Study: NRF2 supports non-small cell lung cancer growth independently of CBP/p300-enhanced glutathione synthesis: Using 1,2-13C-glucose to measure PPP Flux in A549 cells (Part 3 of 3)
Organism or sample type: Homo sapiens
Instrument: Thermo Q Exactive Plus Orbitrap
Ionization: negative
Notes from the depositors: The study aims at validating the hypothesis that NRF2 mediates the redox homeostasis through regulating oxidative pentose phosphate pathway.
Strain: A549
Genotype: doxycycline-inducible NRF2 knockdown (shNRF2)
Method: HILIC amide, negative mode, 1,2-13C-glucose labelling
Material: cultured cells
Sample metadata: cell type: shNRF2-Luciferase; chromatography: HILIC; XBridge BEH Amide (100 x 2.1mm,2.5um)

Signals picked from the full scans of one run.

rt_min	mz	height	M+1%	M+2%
0.14	121.028	9.4e5	-	-
0.14	95.024	5.1e5	-	-
0.14	86.023	4.4e5	-	-
0.14	96.008	4.1e5	-	-
0.15	98.024	2.4e6	6	6
0.15	257.939	1.1e6	-	-
0.15	117.928	7.8e5	9	-
0.15	112.998	3.6e5	-	-
0.15	114.933	3.5e5	-	-
0.15	259.936	3.3e5	-	-
0.15	194.905	1.3e6	-	-
0.15	156.990	5.4e5	-	-
0.15	83.024	5.0e5	-	-
0.15	112.014	3.3e5	-	-
0.16	337.906	1.0e6	-	-
0.16	339.904	4.6e5	-	-
0.16	99.019	4.2e5	-	-
0.16	61.017	4.4e6	-	-
0.16	135.970	7.9e5	-	-
0.17	73.028	1.0e6	-	-
0.17	127.000	9.9e5	-	-
0.17	129.091	7.1e5	-	-
0.17	143.107	6.9e5	-	-
0.17	248.984	4.7e5	-	-
0.18	72.008	4.4e5	-	-
0.18	101.060	9.3e5	8	-
0.18	82.953	8.7e5	-	-
0.19	87.044	7.8e5	-	-
0.20	119.034	3.9e5	-	-
0.20	61.017	5.1e6	-	-
0.20	98.024	1.6e6	-	-
0.20	157.123	6.2e5	-	-
0.20	249.100	3.4e5	-	-
0.21	160.911	1.9e6	-	-
0.21	129.091	7.8e5	10	-
0.21	65.013	1.2e6	-	-
0.21	119.016	8.1e5	-	-
0.21	69.008	5.7e5	-	-
0.21	129.055	4.1e5	-	-
0.22	61.017	5.1e6	-	-
0.23	165.019	7.4e5	-	-
0.23	119.034	4.0e5	-	-
0.24	401.078	8.8e5	-	-
0.24	135.970	8.3e5	-	-
0.25	248.846	3.5e5	-	-
0.26	123.055	3.7e5	-	-
0.28	127.000	9.4e5	-	-
0.29	127.000	9.0e5	-	-
0.29	115.039	4.8e5	7	-
0.29	119.946	4.7e5	-	-
0.30	82.953	9.2e5	-	-
0.30	61.017	5.1e6	-	-
0.30	65.013	2.1e6	-	-
0.31	116.933	3.7e5	-	-
0.31	119.034	4.3e5	-	-
0.32	65.013	2.0e6	-	-
0.33	249.100	3.5e5	-	-
0.34	127.000	1.0e6	-	-
0.34	135.970	8.1e5	-	-
0.36	185.154	3.7e5	-	-
0.36	65.013	2.6e6	-	-
0.37	127.000	9.8e5	-	-
0.37	119.016	7.6e5	-	-
0.37	248.846	3.4e5	-	-
0.40	248.963	4.7e5	-	-
0.40	134.046	2.6e6	8	-
0.41	155.001	1.9e6	-	-
0.41	65.013	2.5e6	-	-
0.41	61.017	4.6e6	-	-
0.42	98.024	8.5e5	-	-
0.42	129.091	6.0e5	-	-
0.44	249.100	3.6e5	-	-
0.44	119.016	8.0e5	-	-
0.44	73.028	7.1e5	-	-
0.47	127.000	9.8e5	-	-
0.47	65.013	2.7e6	3	-
0.48	73.028	6.9e5	-	-
0.48	119.034	3.8e5	-	-
0.48	208.934	5.6e5	-	-
0.48	116.933	4.0e5	-	-
0.48	84.950	3.9e5	-	-
0.49	129.091	5.6e5	-	-
0.49	158.911	2.0e6	-	-
0.50	248.960	5.2e5	-	-
0.50	117.928	5.3e5	-	-
0.50	248.846	3.5e5	-	-
0.52	127.000	9.9e5	-	-
0.55	61.017	5.2e6	-	-
0.55	248.987	5.3e5	-	-
0.55	249.100	3.5e5	-	-
0.56	73.028	7.1e5	-	-
0.57	127.000	1.1e6	-	-
0.59	60.015	3.6e5	-	-
0.60	129.091	5.6e5	-	-
0.61	160.911	1.7e6	-	-
0.61	119.016	7.9e5	-	-
0.61	248.846	3.5e5	-	-
0.62	65.013	2.7e6	-	-
0.62	155.001	2.0e6	-	-
0.62	179.037	3.4e5	-	-
0.63	119.034	3.9e5	-	-
0.67	249.100	3.4e5	-	-
0.68	167.931	3.5e5	-	-
0.68	305.082	7.1e5	23	-
0.69	232.925	4.6e5	-	-
0.69	127.000	1.1e6	-	-
0.70	65.013	2.1e6	-	-
0.70	156.990	6.4e5	-	-
0.70	119.946	6.0e5	-	-
0.70	119.016	7.8e5	-	-
0.72	82.953	9.0e5	-	-
0.73	73.028	7.2e5	-	-
0.73	213.055	6.6e5	-	-
0.73	119.034	3.8e5	-	-
0.74	98.024	5.9e5	-	-
0.74	248.845	3.4e5	-	-
0.75	347.044	4.5e5	-	-
0.75	119.034	3.7e5	-	-
0.76	172.957	9.4e5	-	-
0.77	127.000	1.1e6	5	-
0.80	65.013	2.3e6	-	-
0.81	65.013	2.3e6	-	-
0.82	473.283	3.6e5	34	-
0.82	90.009	3.5e5	-	-
0.82	465.305	2.3e6	29	4
0.82	98.948	3.8e5	-	-
0.83	570.261	8.5e5	28	5
0.84	265.148	1.3e6	13	-
0.84	253.083	6.1e5	-	-
0.84	61.017	5.2e6	-	-
0.85	325.185	1.4e6	21	-
0.85	94.003	4.6e5	-	-
0.85	339.200	4.1e5	21	-
0.85	311.169	1.8e6	19	5
0.85	93.008	7.9e5	-	-
0.86	212.979	2.4e6	-	-
0.87	87.002	1.3e6	-	-
0.87	297.153	1.0e6	17	8
0.87	93.008	9.4e5	-	-
0.88	187.006	3.5e5	-	-
0.88	209.085	3.4e5	-	-
0.88	297.117	3.3e5	22	-
0.88	135.970	2.6e6	-	-
0.88	283.101	3.9e5	-	-
0.88	172.991	1.0e6	-	-
0.88	179.055	6.0e5	-	-
0.89	182.009	8.7e5	8	-
0.89	215.002	1.8e6	10	5
0.89	341.179	7.9e5	19	-
0.89	325.148	3.7e5	23	-
0.90	61.987	5.2e6	-	-
0.90	255.070	4.8e5	-	-
0.90	66.009	3.6e5	-	-
0.91	135.970	3.4e6	2	4
0.91	327.164	1.4e6	20	7
0.91	239.077	4.1e5	9	-
0.91	251.096	4.4e5	15	-
0.91	213.963	3.4e5	-	-
0.92	313.148	7.8e5	19	-
0.92	318.905	5.8e5	-	-
0.92	316.908	4.1e5	-	-
0.92	92.995	5.7e5	-	-
0.92	144.991	5.1e5	-	-
0.92	162.902	4.4e5	-	-
0.93	123.901	2.3e6	-	-
0.94	146.907	2.4e6	-	-
0.94	148.906	1.1e6	-	-
0.95	116.928	2.6e6	-	-
0.95	125.899	1.4e6	-	-
0.95	227.038	1.1e6	-	-
0.95	237.839	6.4e5	-	-
0.95	171.138	4.9e5	-	-
0.95	68.995	4.8e5	-	-
0.95	123.901	3.4e6	-	-
0.95	119.016	7.8e5	-	-
0.95	127.896	5.4e5	-	-
0.95	91.938	3.7e5	-	-
0.96	374.245	3.3e6	21	2
0.96	420.251	9.8e5	29	-
0.96	269.131	3.5e5	-	-
0.96	130.930	3.4e5	-	-
0.96	212.834	2.9e6	-	-
0.96	158.060	2.7e6	12	-
0.96	126.904	2.1e6	-	-
0.96	303.766	1.7e6	-	-
0.96	103.955	1.6e6	-	-
0.96	434.266	1.6e6	30	-
0.96	215.837	1.6e6	-	-
0.96	216.830	1.2e6	-	-
0.96	305.764	9.7e5	-	-
0.96	301.768	9.5e5	-	-
0.96	105.954	8.4e5	-	-
0.96	437.241	5.2e5	18	-
0.96	401.664	4.8e5	-	-
0.96	223.798	4.4e5	-	-
0.96	393.703	4.3e5	-	-
0.96	392.698	4.2e5	-	-
0.96	281.249	4.1e5	-	-
0.96	394.696	3.8e5	-	-
0.96	125.096	3.8e5	-	-
